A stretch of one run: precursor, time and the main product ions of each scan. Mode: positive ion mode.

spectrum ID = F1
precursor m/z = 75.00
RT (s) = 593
|m/z|rel. int.|
|---:|---:|
|50.0147|0.10|
|51.0233|0.05|
|53.0021|0.17|
|53.0378|0.04|
|54.0076|0.06|
|55.0357|0.04|
|56.0540|0.04|
|57.0527|0.08|
|58.0287|0.15|
|58.0632|0.05|
|59.0488|1.00|
|60.0525|0.04|
|60.0819|0.02|
|61.0266|0.02|
|61.0396|0.04|
|67.9888|0.03|
|69.0459|0.24|
|72.0439|0.03|
|72.0756|0.04|

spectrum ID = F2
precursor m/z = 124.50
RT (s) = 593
|m/z|rel. int.|
|---:|---:|
|51.0213|0.09|
|53.0376|0.10|
|55.0518|0.14|
|57.0702|0.18|
|58.0648|0.86|
|59.0488|0.41|
|59.0707|0.19|
|65.0385|0.29|
|67.0551|0.10|
|70.0645|0.14|
|72.0787|0.22|
|73.0648|0.17|
|77.0385|0.32|
|79.0546|0.10|
|81.0709|0.15|
|84.0440|0.13|
|86.0918|0.09|
|91.0498|0.09|
|93.0569|0.11|
|114.0926|0.17|
|118.0857|1.00|
|121.0298|0.22|

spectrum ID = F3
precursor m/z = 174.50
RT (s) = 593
|m/z|rel. int.|
|---:|---:|
|67.0539|0.29|
|77.0376|0.25|
|91.0513|0.24|
|94.0637|0.28|
|120.0818|0.24|
|129.0720|0.24|
|130.0649|0.58|
|133.0633|0.31|
|135.0441|0.55|
|135.1012|0.25|
|146.0617|0.86|
|147.0645|0.25|
|148.0751|0.39|
|149.0235|1.00|
|150.0271|0.25|
|151.0468|0.23|
|151.1095|0.25|
|152.1400|0.39|
|155.1070|0.23|
|156.0398|0.23|
|162.1104|0.59|
|163.0402|0.40|

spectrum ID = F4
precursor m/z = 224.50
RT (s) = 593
|m/z|rel. int.|
|---:|---:|
|73.0646|0.28|
|91.0531|0.27|
|93.0689|0.29|
|119.0828|0.25|
|121.0288|0.25|
|124.0985|0.24|
|129.0699|0.25|
|145.0994|0.28|
|149.0225|0.83|
|159.0629|0.43|
|160.9899|0.62|
|163.0315|0.25|
|167.0067|0.24|
|177.0534|0.38|
|198.1464|0.37|
|203.0569|0.37|
|205.1578|1.00|
|206.1608|0.26|
|207.1624|0.34|
|215.1274|0.97|
|217.1088|0.26|
|220.1787|0.59|

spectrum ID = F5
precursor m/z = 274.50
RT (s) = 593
|m/z|rel. int.|
|---:|---:|
|57.0700|0.03|
|85.0289|0.14|
|112.8960|0.03|
|121.0290|0.02|
|136.0765|0.03|
|149.0235|1.00|
|150.0271|0.14|
|160.9910|0.03|
|198.9564|0.03|
|201.0483|0.03|
|205.0856|0.09|
|212.1039|0.03|
|215.1310|0.03|
|217.9926|0.04|
|227.1221|0.15|
|240.0898|0.03|
|254.1124|0.03|
|255.1137|0.26|
|260.1342|0.03|
|263.0794|0.02|
|266.0877|0.03|
|270.1751|0.03|

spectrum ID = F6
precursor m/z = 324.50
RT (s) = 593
|m/z|rel. int.|
|---:|---:|
|182.0959|0.04|
|198.9559|0.04|
|199.1227|0.04|
|210.0917|0.06|
|211.0889|0.05|
|212.0952|0.07|
|213.1033|0.06|
|227.1167|0.22|
|228.1210|0.04|
|239.0858|0.05|
|240.0908|0.12|
|241.0979|0.11|
|242.1052|0.04|
|255.1144|1.00|
|256.1176|0.23|
|257.1261|0.06|
|268.0886|0.03|
|283.1090|0.15|
|284.1121|0.04|
|301.1196|0.81|
|302.1232|0.27|
|303.1262|0.04|

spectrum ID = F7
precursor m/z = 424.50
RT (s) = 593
|m/z|rel. int.|
|---:|---:|
|112.8929|0.21|
|133.0843|0.21|
|149.0195|0.11|
|177.1102|0.12|
|185.1111|0.20|
|221.0845|0.11|
|297.2282|0.16|
|319.1295|0.12|
|333.0262|0.12|
|377.1028|0.21|
|401.1953|0.16|
|402.2622|0.53|
|403.1354|0.22|
|403.2664|0.12|
|407.1875|0.11|
|409.0519|1.00|
|409.1753|0.25|
|410.0513|0.20|
|411.1437|0.16|
|415.2491|0.13|
|421.1643|0.11|
|421.2446|0.16|

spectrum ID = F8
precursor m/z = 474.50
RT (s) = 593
|m/z|rel. int.|
|---:|---:|
|89.0575|0.45|
|133.0849|0.45|
|221.0827|0.37|
|341.0175|0.75|
|342.0167|0.28|
|343.0121|0.29|
|369.1194|0.30|
|393.0795|0.78|
|409.0565|0.46|
|415.2507|0.32|
|429.0833|1.00|
|430.0950|0.38|
|431.0847|0.26|
|445.1186|0.95|
|446.1184|0.46|
|453.1488|0.48|
|453.2103|0.36|
|459.2794|0.36|
|465.2065|0.32|
|466.2433|0.28|
|468.2331|0.33|
|472.2846|0.34|

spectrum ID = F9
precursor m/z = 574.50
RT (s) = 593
|m/z|rel. int.|
|---:|---:|
|89.0592|0.56|
|133.0861|1.00|
|177.1132|0.55|
|393.0832|0.30|
|409.0567|0.35|
|551.2574|0.30|
|551.3225|0.44|
|551.6777|0.34|
|552.0052|0.24|
|553.2603|0.37|
|557.0147|0.38|
|560.3346|0.50|
|564.3537|0.27|
|565.2522|0.46|
|566.0134|0.30|
|566.3521|0.32|
|567.2812|0.71|
|568.2880|0.32|
|569.2884|0.55|
|571.2759|0.34|
|571.6862|0.35|
|572.3344|0.27|

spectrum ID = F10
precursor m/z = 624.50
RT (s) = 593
|m/z|rel. int.|
|---:|---:|
|120.0801|0.34|
|133.0868|0.33|
|166.0873|0.34|
|221.0830|0.39|
|301.0353|0.30|
|355.0736|0.72|
|409.0540|0.28|
|554.1902|0.38|
|601.2635|0.29|
|603.3541|0.33|
|604.3768|0.30|
|608.3876|0.29|
|610.1894|1.00|
|611.1844|0.70|
|611.3124|0.35|
|612.1894|0.52|
|613.2053|0.36|
|613.3175|0.72|
|614.3289|0.27|
|619.3884|0.36|
|619.7594|0.32|
|620.3821|0.44|

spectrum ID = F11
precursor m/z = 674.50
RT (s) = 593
|m/z|rel. int.|
|---:|---:|
|133.0847|0.21|
|177.1016|0.20|
|301.0357|0.19|
|355.0657|0.13|
|355.1251|0.21|
|393.0843|0.16|
|409.0503|0.13|
|429.0893|0.21|
|633.3655|0.13|
|653.3105|0.19|
|655.3250|0.26|
|657.3444|1.00|
|658.3514|0.29|
|659.3470|0.13|
|661.3433|0.15|
|663.2990|0.12|
|663.4161|0.53|
|664.4143|0.32|
|669.3105|0.35|
|671.3156|0.39|
|672.4146|0.20|
|672.9066|0.13|

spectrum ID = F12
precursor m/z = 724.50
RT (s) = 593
|m/z|rel. int.|
|---:|---:|
|133.0860|0.16|
|177.1114|0.08|
|371.0954|0.09|
|393.0815|0.14|
|409.0531|0.08|
|701.3724|1.00|
|702.3864|0.35|
|703.3749|0.27|
|705.3817|0.08|
|707.4341|0.24|
|708.4160|0.12|
|709.2887|0.07|
|710.2831|0.09|
|711.3016|0.08|
|713.3276|0.19|
|715.3463|0.27|
|716.3657|0.08|
|716.4290|0.15|
|716.9363|0.12|
|717.3604|0.23|
|718.3868|0.12|
|719.3848|0.11|

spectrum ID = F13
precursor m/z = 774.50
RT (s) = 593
|m/z|rel. int.|
|---:|---:|
|133.0858|0.36|
|409.0551|0.22|
|751.3888|0.21|
|751.9471|0.22|
|752.4484|0.22|
|753.3227|0.23|
|757.3609|0.31|
|759.3710|1.00|
|759.8779|0.51|
|760.3983|0.38|
|760.4633|0.64|
|760.8759|0.23|
|760.9645|0.55|
|761.3820|0.21|
|761.4578|0.27|
|761.9783|0.20|
|762.4056|0.43|
|762.9266|0.26|
|763.4318|0.25|
|770.9241|0.52|
|771.4361|0.74|
|771.9155|0.30|

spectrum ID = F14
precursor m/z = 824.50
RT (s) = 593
|m/z|rel. int.|
|---:|---:|
|133.0876|0.16|
|803.4048|1.00|
|803.9030|0.71|
|804.4153|0.53|
|804.4902|0.49|
|804.9188|0.28|
|804.9896|0.45|
|805.4119|0.19|
|805.4821|0.31|
|806.4289|0.19|
|806.9527|0.17|
|807.4349|0.19|
|814.9579|0.39|
|815.4528|0.67|
|815.9482|0.32|
|816.4644|0.36|
|816.9496|0.16|
|817.4352|0.39|
|817.9406|0.25|
|818.4410|0.25|

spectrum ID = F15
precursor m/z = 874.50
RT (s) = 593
|m/z|rel. int.|
|---:|---:|
|849.9083|0.32|
|851.2948|0.30|
|852.4987|0.34|
|853.4226|0.31|
|858.9882|0.56|
|859.4781|0.62|
|860.3314|0.30|
|860.5368|0.41|
|861.4581|0.33|
|862.9429|0.30|
|863.2847|0.39|
|863.5137|0.31|
|867.3129|0.34|
|867.7635|0.31|
|867.9199|0.28|
|868.2750|0.37|
|869.4459|0.93|
|869.9477|1.00|
|870.4556|0.50|
|870.5409|0.37|
|871.0424|0.42|
|871.4135|0.43|

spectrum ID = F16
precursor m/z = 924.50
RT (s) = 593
|m/z|rel. int.|
|---:|---:|
|898.3374|0.58|
|900.5309|0.46|
|901.4468|0.49|
|903.8055|0.55|
|904.5439|0.46|
|906.1416|0.46|
|907.2800|0.48|
|907.3641|0.52|
|907.5351|0.56|
|907.7906|0.49|
|908.0797|0.64|
|908.8022|0.69|
|909.3092|0.79|
|909.5596|0.65|
|910.5086|0.51|
|911.0391|0.59|
|912.3166|1.00|
|912.8130|0.47|
|914.5505|0.61|
|916.0393|0.62|
|917.5560|0.59|
|918.5428|0.62|

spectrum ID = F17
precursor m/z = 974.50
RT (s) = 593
|m/z|rel. int.|
|---:|---:|
|951.4900|0.66|
|952.3594|0.66|
|953.5789|0.85|
|954.8118|0.57|
|955.3533|0.79|
|956.5341|0.90|
|957.1097|0.65|
|958.5723|0.66|
|960.5859|0.78|
|961.5808|0.59|
|962.3256|0.55|
|963.4276|0.60|
|963.8148|0.92|
|964.3420|0.84|
|964.5987|0.92|
|964.8412|1.00|
|965.0803|0.59|
|965.3426|0.56|
|968.3817|0.70|
|968.9981|0.63|
|969.4846|0.68|
|970.3478|0.84|

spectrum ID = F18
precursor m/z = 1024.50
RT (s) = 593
|m/z|rel. int.|
|---:|---:|
|1000.2916|0.65|
|1006.0087|0.65|
|1006.4919|0.82|
|1007.5181|1.00|
|1021.5216|0.71|
|1022.5627|0.94|

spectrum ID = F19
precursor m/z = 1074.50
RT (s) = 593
|m/z|rel. int.|
|---:|---:|
|1050.5652|0.54|
|1050.8136|0.61|
|1051.0626|0.72|
|1051.3146|1.00|
|1051.5775|0.71|
|1051.8231|0.62|
|1053.5688|0.54|
|1054.0538|0.65|
|1054.3143|0.52|
|1054.5543|0.81|
|1054.8167|0.95|
|1055.0764|0.76|
|1055.3076|0.80|
|1055.5710|0.92|
|1059.5477|0.67|
|1060.3075|0.56|
|1060.8145|0.68|
|1061.0509|0.55|
|1061.2994|0.63|
|1064.5547|0.71|
|1065.5520|0.74|
|1069.5702|0.68|

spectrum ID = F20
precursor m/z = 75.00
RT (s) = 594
|m/z|rel. int.|
|---:|---:|
|51.0232|0.04|
|53.0019|0.05|
|53.0404|0.04|
|55.0544|0.05|
|56.0492|0.05|
|57.0531|0.04|
|58.0653|0.03|
|59.0504|1.00|
|60.0463|0.10|
|60.0794|0.13|
|61.0370|0.20|
|69.0446|0.08|
|70.0659|0.03|
|71.0488|0.06|
|72.0807|0.02|

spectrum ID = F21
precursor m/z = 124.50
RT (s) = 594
|m/z|rel. int.|
|---:|---:|
|55.0528|0.09|
|58.0641|1.00|
|59.0490|0.26|
|59.0715|0.25|
|65.0377|0.28|
|67.0492|0.08|
|70.0637|0.15|
|72.0800|0.16|
|73.0637|0.16|
|77.0364|0.16|
|79.0547|0.11|
|81.0689|0.09|
|84.0443|0.11|
|91.0516|0.22|
|93.0558|0.13|
|96.0613|0.08|
|108.0790|0.11|
|109.0112|0.12|
|114.0891|0.10|
|118.0836|0.95|
|121.0284|0.13|
|122.0908|0.10|

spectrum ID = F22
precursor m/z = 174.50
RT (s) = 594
|m/z|rel. int.|
|---:|---:|
|59.0486|0.25|
|73.0625|0.25|
|77.0391|0.23|
|81.0683|0.29|
|93.0636|0.25|
|107.0513|0.32|
|118.0854|0.35|
|119.0810|0.25|
|120.0797|0.31|
|130.0653|0.64|
|133.0629|0.29|
|135.0436|0.54|
|135.0974|0.26|
|146.0615|0.71|
|148.0748|0.49|
|149.0209|1.00|
|152.0616|0.22|
|156.0815|0.21|
|162.1113|0.69|
|163.0721|0.27|
|167.0124|0.22|
|170.0930|0.30|

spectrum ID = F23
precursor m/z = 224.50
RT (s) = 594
|m/z|rel. int.|
|---:|---:|
|73.0651|0.34|
|91.0548|0.21|
|93.0699|0.32|
|121.0659|0.19|
|130.0762|0.18|
|145.1031|0.19|
|149.0238|0.82|
|159.0665|0.34|
|160.9928|0.31|
|165.0552|0.22|
|173.0836|0.18|
|198.1518|0.23|
|201.1094|0.18|
|203.1495|0.17|
|205.1593|1.00|
|207.0280|0.18|
|207.1649|0.31|
|209.1541|0.18|
|215.1295|0.65|
|219.0599|0.34|
|219.1735|0.37|
|220.1815|0.33|

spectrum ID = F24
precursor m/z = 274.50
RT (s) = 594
|m/z|rel. int.|
|---:|---:|
|57.0698|0.03|
|85.0284|0.21|
|121.0287|0.04|
|147.0826|0.03|
|149.0229|1.00|
|150.0262|0.10|
|160.9887|0.06|
|198.9535|0.03|
|205.0856|0.07|
|206.1534|0.03|
|212.0977|0.03|
|217.9891|0.04|
|227.0883|0.03|
|227.1252|0.19|
|228.1289|0.03|
|240.0834|0.03|
|252.1570|0.03|
|255.1140|0.31|
|267.1206|0.03|
|268.1347|0.03|
|270.1701|0.06|
|270.2766|0.03|

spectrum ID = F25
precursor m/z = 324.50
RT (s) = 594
|m/z|rel. int.|
|---:|---:|
|112.8952|0.04|
|199.1224|0.04|
|210.0918|0.04|
|212.1001|0.08|
|213.1041|0.04|
|227.1186|0.22|
|228.1178|0.05|
|238.0882|0.04|
|240.0894|0.10|
|241.1011|0.10|
|242.1026|0.06|
|255.1145|1.00|
|256.1167|0.28|
|257.1230|0.08|
|266.0851|0.03|
|267.0505|0.03|
|268.0855|0.04|
|283.1108|0.17|
|284.1116|0.04|
|301.1203|0.84|
|302.1245|0.26|
|303.1264|0.04|

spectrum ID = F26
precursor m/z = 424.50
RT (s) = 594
|m/z|rel. int.|
|---:|---:|
|112.8950|0.15|
|114.8912|0.10|
|133.0838|0.11|
|207.0303|0.15|
|223.0768|0.10|
|295.1068|0.12|
|299.1373|0.10|
|377.1113|0.16|
|393.0846|0.22|
|402.2671|0.30|
|403.2681|0.14|
|404.1323|0.16|
|409.0562|1.00|
|409.1830|0.20|
|410.0585|0.20|
|411.0558|0.15|
|411.1499|0.20|
|414.2634|0.18|
|415.2453|0.15|
|416.2992|0.09|
|419.1706|0.12|
|420.2515|0.12|

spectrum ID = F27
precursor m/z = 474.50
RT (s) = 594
|m/z|rel. int.|
|---:|---:|
|133.0845|0.41|
|147.0651|0.27|
|221.0811|0.23|
|281.0471|0.21|
|295.1036|0.27|
|341.0179|0.71|
|369.1236|0.22|
|393.0836|0.57|
|409.0571|0.31|
|429.0867|0.59|
|430.0917|0.33|
|445.1181|1.00|
|446.1207|0.65|
|447.1198|0.29|
|453.1586|0.36|
|453.2072|0.29|
|460.1713|0.21|
|460.2916|0.21|
|462.1513|0.27|
|465.2439|0.25|
|468.2537|0.29|
|472.2862|0.41|

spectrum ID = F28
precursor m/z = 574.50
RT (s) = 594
|m/z|rel. int.|
|---:|---:|
|89.0600|0.48|
|133.0854|1.00|
|177.1117|0.55|
|283.1730|0.19|
|327.1999|0.28|
|393.0828|0.20|
|459.2822|0.19|
|545.6605|0.24|
|545.9943|0.19|
|551.2331|0.23|
|551.3228|0.54|
|551.6724|0.31|
|556.2820|0.26|
|557.3441|0.25|
|558.3038|0.19|
|560.3304|0.26|
|563.2454|0.31|
|564.3597|0.21|
|565.2618|0.23|
|567.2653|0.44|
|569.3098|0.29|
|571.6873|0.19|

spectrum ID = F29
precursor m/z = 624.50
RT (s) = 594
|m/z|rel. int.|
|---:|---:|
|133.0856|0.20|
|203.0007|0.25|
|221.0792|0.25|
|271.0270|0.20|
|301.0354|0.35|
|355.0695|0.55|
|409.0612|0.20|
|554.1856|0.21|
|603.3563|0.19|
|608.3807|0.25|
|610.1876|1.00|
|611.1829|0.49|
|611.2903|0.19|
|612.1729|0.30|
|613.3229|0.34|
|615.2938|0.21|
|615.4590|0.20|
|617.4774|0.26|
|619.3783|0.45|
|619.7482|0.20|
|620.2526|0.22|
|620.3813|0.36|

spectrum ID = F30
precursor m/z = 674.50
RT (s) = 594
|m/z|rel. int.|
|---:|---:|
|133.0839|0.20|
|301.0375|0.20|
|355.1230|0.24|
|554.1766|0.18|
|652.3957|0.18|
|653.2731|0.19|
|655.3394|0.24|
|657.3530|1.00|
|658.3547|0.32|
|659.3564|0.29|
|661.3643|0.20|
|663.4146|0.60|
|664.4019|0.27|
|665.2718|0.18|
|665.4027|0.16|
|666.3918|0.21|
|668.3224|0.18|
|669.3117|0.35|
|669.3970|0.17|
|670.3098|0.18|
|671.3343|0.49|
|672.4066|0.21|

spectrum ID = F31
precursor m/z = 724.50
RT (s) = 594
|m/z|rel. int.|
|---:|---:|
|133.0878|0.14|
|177.1116|0.09|
|283.1796|0.08|
|371.1082|0.08|
|393.0869|0.15|
|409.0612|0.11|
|701.3790|1.00|
|702.3781|0.40|
|703.3805|0.21|
|707.4518|0.24|
|707.9207|0.12|
|708.4349|0.20|
|709.2593|0.09|
|713.3497|0.14|
|714.3354|0.08|
|715.3491|0.30|
|716.3571|0.15|
|716.4349|0.18|
|716.9377|0.11|
|717.3658|0.20|
|718.3750|0.18|
|719.3826|0.09|

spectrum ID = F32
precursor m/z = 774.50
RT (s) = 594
|m/z|rel. int.|
|---:|---:|
|133.0852|0.35|
|751.4062|0.41|
|751.9445|0.41|
|752.3725|0.22|
|752.4532|0.31|
|752.9466|0.21|
|757.3647|0.58|
|758.3807|0.25|
|759.3817|1.00|
|759.8837|0.43|
|760.3923|0.58|
|760.4648|0.72|
|760.9655|0.51|
|761.3810|0.75|
|761.4689|0.22|
|762.4242|0.28|
|762.9130|0.20|
|770.9308|0.40|
|771.4305|0.55|
|771.6796|0.23|
|771.9362|0.36|
|772.4471|0.27|

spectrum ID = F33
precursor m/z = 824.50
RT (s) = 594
|m/z|rel. int.|
|---:|---:|
|796.4739|0.24|
|801.3998|0.22|
|802.3844|0.15|
|803.4042|1.00|
|803.9080|0.56|
|804.4205|0.52|
|804.4921|0.39|
|804.9952|0.31|
|805.4175|0.29|
|805.4725|0.25|
|806.4454|0.29|
|807.4531|0.19|
|814.9533|0.54|
|815.4428|0.51|
|815.9570|0.22|
|816.4783|0.24|
|817.4290|0.22|
|817.9348|0.22|
|818.4408|0.18|
|818.9296|0.22|
|819.4259|0.18|

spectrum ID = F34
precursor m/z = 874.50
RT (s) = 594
|m/z|rel. int.|
|---:|---:|
|851.4527|0.46|
|853.0322|0.29|
|853.4785|0.30|
|853.7722|0.31|
|854.4954|0.33|
|856.2751|0.32|
|858.9756|0.61|
|859.4846|0.46|
|859.9509|0.30|
|860.3345|0.28|
|860.5011|0.33|
|861.4565|0.46|
|862.4844|0.51|
|863.3397|0.31|
|867.4183|0.37|
|868.3031|0.44|
|868.4909|0.51|
|869.4359|1.00|
|869.9460|0.90|
|870.4552|0.52|
|870.9407|0.37|
|871.4686|0.35|

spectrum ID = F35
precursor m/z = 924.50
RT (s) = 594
|m/z|rel. int.|
|---:|---:|
|900.5594|0.52|
|901.9540|0.47|
|903.3323|0.52|
|904.5362|0.62|
|904.8251|0.50|
|905.3141|0.45|
|905.5085|0.56|
|906.2300|0.48|
|907.2848|0.86|
|908.2859|0.77|
|908.8032|1.00|
|909.3162|0.79|
|909.5514|0.49|
|910.3021|0.51|
|912.5576|0.59|
|913.4615|0.52|
|913.5430|0.63|
|913.9739|0.82|
|914.5278|0.73|
|918.3509|0.48|
|921.4196|0.50|
|921.5494|0.48|

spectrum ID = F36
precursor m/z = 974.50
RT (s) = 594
|m/z|rel. int.|
|---:|---:|
|940.5701|0.62|
|947.0813|0.64|
|951.9560|0.55|
|952.3424|0.87|
|953.5922|0.66|
|955.5867|0.52|
|956.5749|0.87|
|956.8068|0.68|
|958.8428|0.57|
|959.8437|0.55|
|960.5961|0.70|
|961.3877|0.85|
|962.3392|0.59|
|964.0915|0.59|
|964.3445|1.00|
|964.6016|0.96|
|964.8585|0.82|
|965.8885|0.61|
|968.1004|0.53|
|968.3826|0.57|
|969.8359|0.57|
|970.3350|0.68|

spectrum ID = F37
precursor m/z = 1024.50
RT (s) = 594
|m/z|rel. int.|
|---:|---:|
|1006.0047|0.95|
|1006.4971|0.84|
|1008.6061|0.84|
|1013.3610|0.98|
|1015.5113|0.82|
|1019.6140|0.93|
|1021.5257|1.00|

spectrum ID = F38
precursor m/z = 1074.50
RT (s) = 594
|m/z|rel. int.|
|---:|---:|
|1050.5620|0.46|
|1050.8236|0.47|
|1051.0618|0.50|
|1051.3298|0.62|
|1051.5754|0.62|
|1051.8250|0.47|
|1054.0582|0.58|
|1054.3069|0.51|
|1054.5697|1.00|
|1054.8217|0.68|
|1055.0791|0.86|
|1055.3304|0.69|
|1055.5787|0.58|
|1055.8234|0.46|
|1056.0616|0.44|
|1059.5824|0.45|
|1060.0564|0.44|
|1060.5724|0.45|
|1064.0753|0.60|
|1064.5748|0.45|
|1065.5503|0.69|
|1069.5685|0.51|

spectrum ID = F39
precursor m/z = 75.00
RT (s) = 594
|m/z|rel. int.|
|---:|---:|
|50.0154|0.05|
|51.0221|0.05|
|53.0042|0.07|
|55.0542|0.07|
|56.0486|0.02|
|58.0677|0.05|
|59.0510|1.00|
|60.0483|0.04|
|60.0802|0.03|
|61.0373|0.19|
|65.0387|0.03|
|69.0453|0.33|
|70.0671|0.04|
|72.0439|0.02|
|72.0811|0.03|

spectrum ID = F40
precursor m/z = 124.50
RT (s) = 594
|m/z|rel. int.|
|---:|---:|
|55.0522|0.08|
|56.0487|0.08|
|58.0640|0.61|
|59.0471|0.23|
|59.0707|0.22|
|65.0372|0.20|
|69.0669|0.07|
|70.0644|0.08|
|72.0783|0.14|
|73.0628|0.17|
|77.0372|0.09|
|79.0527|0.08|
|81.0675|0.09|
|91.0546|0.12|
|92.0490|0.09|
|114.0601|0.07|
|114.0905|0.08|
|115.0547|0.08|
|117.0642|0.08|
|118.0842|1.00|
|121.0239|0.15|
|122.0954|0.07|

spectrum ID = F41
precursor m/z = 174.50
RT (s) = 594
|m/z|rel. int.|
|---:|---:|
|55.0548|0.40|
|59.0489|0.38|
|73.0633|0.31|
|79.0533|0.33|
|91.0540|0.34|
|105.0688|0.45|
|115.0551|0.30|
|118.0851|0.35|
|120.0809|0.50|
|128.0567|0.40|
|129.0655|0.32|
|130.0630|0.61|
|135.0438|0.67|
|143.0871|0.32|
|146.0570|0.98|
|148.0760|0.69|
|149.0217|1.00|
|153.0820|0.33|
|162.1109|0.76|
|163.0368|0.34|
|169.1235|0.30|
|170.0969|0.37|

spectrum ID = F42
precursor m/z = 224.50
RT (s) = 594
|m/z|rel. int.|
|---:|---:|
|72.0451|0.17|
|73.0645|0.31|
|91.0532|0.25|
|121.0273|0.17|
|140.9999|0.17|
|145.1008|0.26|
|149.0231|0.76|
|158.0285|0.22|
|159.0632|0.46|
|160.9923|0.36|
|163.0307|0.18|
|165.0535|0.22|
|188.0726|0.20|
|198.1447|0.17|
|203.1381|0.19|
|205.1570|1.00|
|207.0361|0.18|
|207.1652|0.27|
|214.0840|0.21|
|215.1274|0.43|
|217.1053|0.22|
|220.1803|0.28|

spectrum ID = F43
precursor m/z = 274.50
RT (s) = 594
|m/z|rel. int.|
|---:|---:|
|57.0683|0.03|
|85.0262|0.30|
|112.8935|0.03|
|149.0233|1.00|
|150.0259|0.08|
|155.1052|0.02|
|160.9914|0.04|
|199.1261|0.04|
|201.0451|0.05|
|205.0860|0.07|
|210.0963|0.03|
|215.1284|0.03|
|225.1140|0.03|
|227.0826|0.03|
|227.1244|0.20|
|228.1330|0.03|
|240.0907|0.03|
|252.1599|0.05|
|255.1137|0.27|
|256.1245|0.03|
|261.0727|0.03|
|270.1728|0.03|

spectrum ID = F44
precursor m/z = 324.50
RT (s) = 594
|m/z|rel. int.|
|---:|---:|
|112.8944|0.04|
|199.1199|0.05|
|210.0855|0.08|
|211.0859|0.05|
|212.0914|0.09|
|225.0640|0.05|
|227.0817|0.06|
|227.1148|0.19|
|228.1132|0.05|
|239.0810|0.04|
|240.0860|0.12|
|241.0935|0.07|
|242.1025|0.06|
|255.1110|1.00|
|256.1141|0.22|
|257.1254|0.07|
|268.0825|0.04|
|269.0405|0.04|
|283.1056|0.18|
|301.1179|0.83|
|302.1208|0.30|
|303.1217|0.07|

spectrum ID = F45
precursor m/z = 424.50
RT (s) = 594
|m/z|rel. int.|
|---:|---:|
|112.8974|0.20|
|114.8918|0.11|
|133.0857|0.16|
|149.0203|0.11|
|198.9564|0.11|
|207.0354|0.11|
|221.0824|0.14|
|295.1013|0.14|
|297.2289|0.15|
|305.1592|0.11|
|377.1032|0.12|
|393.0791|0.12|
|402.2680|0.24|
|403.1365|0.16|
|403.2788|0.15|
|409.0562|1.00|
|409.1848|0.18|
|410.0551|0.14|
|410.2348|0.13|
|411.1396|0.12|
|414.2411|0.11|
|419.1720|0.16|

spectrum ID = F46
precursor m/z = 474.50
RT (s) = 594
|m/z|rel. int.|
|---:|---:|
|89.0598|0.29|
|133.0861|0.53|
|147.0655|0.21|
|177.1123|0.21|
|221.0837|0.35|
|281.0575|0.19|
|341.0200|1.00|
|342.0279|0.25|
|393.0862|0.41|
|395.0887|0.17|
|409.0578|0.29|
|429.0908|0.41|
|430.0958|0.26|
|431.0953|0.23|
|445.1217|0.71|
|446.1240|0.34|
|453.1641|0.42|
|453.2136|0.23|
|457.2718|0.22|
|461.2170|0.31|
|465.2533|0.21|
|472.2874|0.18|

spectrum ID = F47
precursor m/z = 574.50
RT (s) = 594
|m/z|rel. int.|
|---:|---:|
|89.0581|0.56|
|133.0848|1.00|
|177.1109|0.47|
|221.0818|0.21|
|283.1721|0.22|
|371.2253|0.21|
|545.6565|0.31|
|545.9916|0.24|
|546.3315|0.24|
|551.3320|0.67|
|551.6711|0.28|
|552.0059|0.24|
|553.2446|0.23|
|557.0108|0.34|
|557.3453|0.35|
|560.3400|0.38|
|564.3562|0.34|
|565.2616|0.28|
|566.3456|0.24|
|567.2831|0.43|
|569.3196|0.23|
|570.3162|0.20|

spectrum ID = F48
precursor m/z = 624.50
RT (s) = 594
|m/z|rel. int.|
|---:|---:|
|133.0833|0.24|
|166.0854|0.25|
|202.9999|0.31|
|221.0836|0.38|
|301.0363|0.42|
|355.0696|0.72|
|356.0739|0.33|
|554.1878|0.33|
|595.3492|0.23|
|601.2637|0.28|
|603.3608|0.29|
|604.3643|0.26|
|608.3008|0.25|
|610.1845|1.00|
|611.1886|0.43|
|611.2843|0.28|
|612.1934|0.50|
|613.3168|0.58|
|619.3788|0.36|
|619.7487|0.22|
|620.2537|0.39|
|620.3898|0.32|

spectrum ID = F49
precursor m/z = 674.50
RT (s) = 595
|m/z|rel. int.|
|---:|---:|
|133.0849|0.25|
|301.0401|0.15|
|355.1260|0.16|
|409.0552|0.16|
|575.1102|0.16|
|650.4086|0.15|
|653.2960|0.16|
|655.0779|0.14|
|655.3273|0.39|
|657.3452|1.00|
|658.3488|0.36|
|659.3533|0.24|
|660.3338|0.14|
|663.3092|0.16|
|663.4141|0.48|
|664.4041|0.27|
|666.3917|0.17|
|667.2761|0.24|
|669.3186|0.34|
|670.3305|0.20|
|671.3181|0.46|
|672.3336|0.19|

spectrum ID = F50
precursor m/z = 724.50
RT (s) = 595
|m/z|rel. int.|
|---:|---:|
|133.0869|0.12|
|177.1109|0.08|
|393.0812|0.09|
|701.3748|1.00|
|702.3742|0.32|
|703.3810|0.23|
|704.3694|0.10|
|705.3859|0.11|
|707.4330|0.25|
|707.9164|0.09|
|708.4290|0.22|
|709.2902|0.11|
|713.3262|0.19|
|714.3355|0.11|
|715.3598|0.28|
|716.3704|0.09|
|716.4337|0.20|
|717.3729|0.18|
|718.3820|0.14|
|719.3800|0.10|
|720.4038|0.09|
|721.4036|0.10|

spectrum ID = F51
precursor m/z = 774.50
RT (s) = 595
|m/z|rel. int.|
|---:|---:|
|133.0857|0.26|
|177.1136|0.18|
|409.0663|0.17|
|751.3768|0.18|
|751.9506|0.19|
|752.4589|0.24|
|756.9703|0.24|
|757.3591|0.35|
|759.3737|1.00|
|759.8780|0.35|
|760.3893|0.37|
|760.4570|0.66|
|760.8773|0.30|
|760.9616|0.30|
|761.3889|0.57|
|762.4100|0.58|
|763.4271|0.31|
|769.2959|0.25|
|770.9351|0.62|
|771.4290|0.41|
|771.9375|0.18|
|772.4320|0.17|

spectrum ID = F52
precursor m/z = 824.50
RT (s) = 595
|m/z|rel. int.|
|---:|---:|
|133.0849|0.19|
|796.4792|0.24|
|801.4048|0.24|
|803.4057|1.00|
|803.9059|0.65|
|804.4119|0.69|
|804.4899|0.50|
|804.9869|0.40|
|805.4194|0.37|
|805.4786|0.32|
|806.4425|0.44|
|807.4507|0.30|
|814.9517|0.52|
|815.4509|0.52|
|815.9535|0.43|
|816.4742|0.21|
|817.4327|0.42|
|817.9421|0.31|
|818.4593|0.29|

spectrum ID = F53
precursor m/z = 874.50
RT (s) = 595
|m/z|rel. int.|
|---:|---:|
|840.8972|0.28|
|850.8771|0.30|
|852.2635|0.34|
|852.4676|0.29|
|853.2742|0.29|
|857.3498|0.31|
|858.9810|0.29|
|859.4802|0.44|
|859.9986|0.32|
|860.5137|0.35|
|861.4509|0.27|
|861.9795|0.35|
|863.1352|0.29|
|865.2942|0.26|
|866.4136|0.29|
|869.4429|1.00|
|869.9404|0.67|
|870.2883|0.28|
|870.4468|0.53|
|870.5288|0.30|
|871.0210|0.33|
|872.5287|0.31|

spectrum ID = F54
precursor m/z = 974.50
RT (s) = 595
|m/z|rel. int.|
|---:|---:|
|947.5673|0.46|
|950.3419|0.37|
|953.3540|0.68|
|955.3298|0.41|
|956.5709|0.51|
|957.5807|0.47|
|960.1061|0.37|
|960.5874|0.47|
|960.8451|0.46|
|961.4334|0.57|
|963.3651|0.45|
|963.5831|0.44|
|963.8411|0.39|
|964.3469|0.43|
|964.6009|1.00|
|964.8516|0.65|
|965.1252|0.45|
|965.5872|0.45|
|966.3348|0.59|
|967.3293|0.48|
|968.8321|0.43|
|970.3488|0.36|

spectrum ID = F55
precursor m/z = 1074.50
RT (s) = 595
|m/z|rel. int.|
|---:|---:|
|1050.5725|0.45|
|1050.8076|0.48|
|1051.0635|0.65|
|1051.3136|0.70|
|1051.5684|0.71|
|1051.8246|0.41|
|1054.0541|0.56|
|1054.3102|0.54|
|1054.5598|0.60|
|1054.8209|0.92|
|1055.0704|1.00|
|1055.3192|0.69|
|1055.5757|0.52|
|1055.8225|0.47|
|1056.0671|0.45|
|1059.5535|0.43|
|1060.0554|0.39|
|1060.5533|0.41|
|1061.5654|0.40|
|1064.5681|0.44|
|1069.5612|0.52|
|1069.8026|0.36|

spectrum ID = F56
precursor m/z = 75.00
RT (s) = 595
|m/z|rel. int.|
|---:|---:|
|50.0131|0.02|
|51.0198|0.02|
|53.0016|0.08|
|53.0376|0.05|
|55.0516|0.06|
|56.0467|0.02|
|58.0628|0.05|
|59.0481|1.00|
|60.0486|0.13|
|60.0780|0.04|
|61.0062|0.03|
|61.0259|0.10|
|65.0384|0.03|
|68.0530|0.03|
|69.0423|0.08|
|70.0636|0.03|
|72.0436|0.03|
|72.0794|0.02|
|73.0642|0.04|

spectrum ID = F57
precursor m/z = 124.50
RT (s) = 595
|m/z|rel. int.|
|---:|---:|
|58.0636|1.00|
|59.0485|0.38|
|59.0706|0.24|
|65.0363|0.28|
|69.0691|0.08|
|70.0635|0.15|
|71.0717|0.08|
|72.0803|0.12|
|73.0630|0.23|
|77.0370|0.15|
|79.0546|0.11|
|81.0677|0.08|
|84.0446|0.15|
|91.0545|0.15|
|93.0349|0.09|
|93.0528|0.09|
|115.0554|0.08|
|117.0697|0.10|
|118.0858|0.89|
|119.0876|0.12|
|120.0768|0.09|
|121.0270|0.28|

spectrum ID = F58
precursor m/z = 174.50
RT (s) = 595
|m/z|rel. int.|
|---:|---:|
|55.0545|0.29|
|73.0658|0.48|
|79.0546|0.37|
|88.0218|0.34|
|91.0565|0.34|
|105.0698|0.33|
|107.0502|0.38|
|118.0859|0.37|
|130.0657|0.62|
|132.0447|0.30|
|133.0646|0.40|
|134.0981|0.28|
|135.0430|0.89|
|135.1134|0.36|
|146.0609|0.86|
|148.0734|0.60|
|149.0230|1.00|
|162.1142|0.91|
|163.0401|0.38|
|163.1210|0.32|
|170.0938|0.51|
|171.0942|0.29|

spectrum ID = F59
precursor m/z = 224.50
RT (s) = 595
|m/z|rel. int.|
|---:|---:|
|69.0683|0.22|
|73.0637|0.53|
|77.0376|0.27|
|91.0519|0.36|
|93.0680|0.38|
|111.0442|0.24|
|133.0969|0.29|
|145.1017|0.23|
|149.0215|1.00|
|159.0635|0.23|
|160.9901|0.49|
|165.0540|0.28|
|173.0821|0.29|
|177.0554|0.25|
|177.1257|0.23|
|198.1490|0.24|
|205.1565|0.99|
|207.1679|0.24|
|215.1279|0.66|
|217.1034|0.24|
|219.1690|0.24|
|220.1756|0.64|

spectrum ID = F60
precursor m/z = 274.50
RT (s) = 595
|m/z|rel. int.|
|---:|---:|
|57.0695|0.03|
|85.0283|0.25|
|112.8933|0.03|
|121.0281|0.04|
|130.0379|0.03|
|147.0794|0.03|
|149.0238|1.00|
|150.0268|0.08|
|151.0287|0.03|
|160.9910|0.03|
|161.0956|0.03|
|201.0458|0.03|
|205.0870|0.07|
|209.1139|0.03|
|211.0849|0.03|
|212.1093|0.03|
|215.1288|0.04|
|227.1279|0.20|
|252.1608|0.03|
|255.1148|0.22|
|257.1349|0.03|
|270.1723|0.03|

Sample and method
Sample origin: Homo sapiens
Instrument: TripleTOF 5600+
Sample: material: serum; method: SWATH positive mode; clinical group: NASH with hepatocellular carcinoma
Data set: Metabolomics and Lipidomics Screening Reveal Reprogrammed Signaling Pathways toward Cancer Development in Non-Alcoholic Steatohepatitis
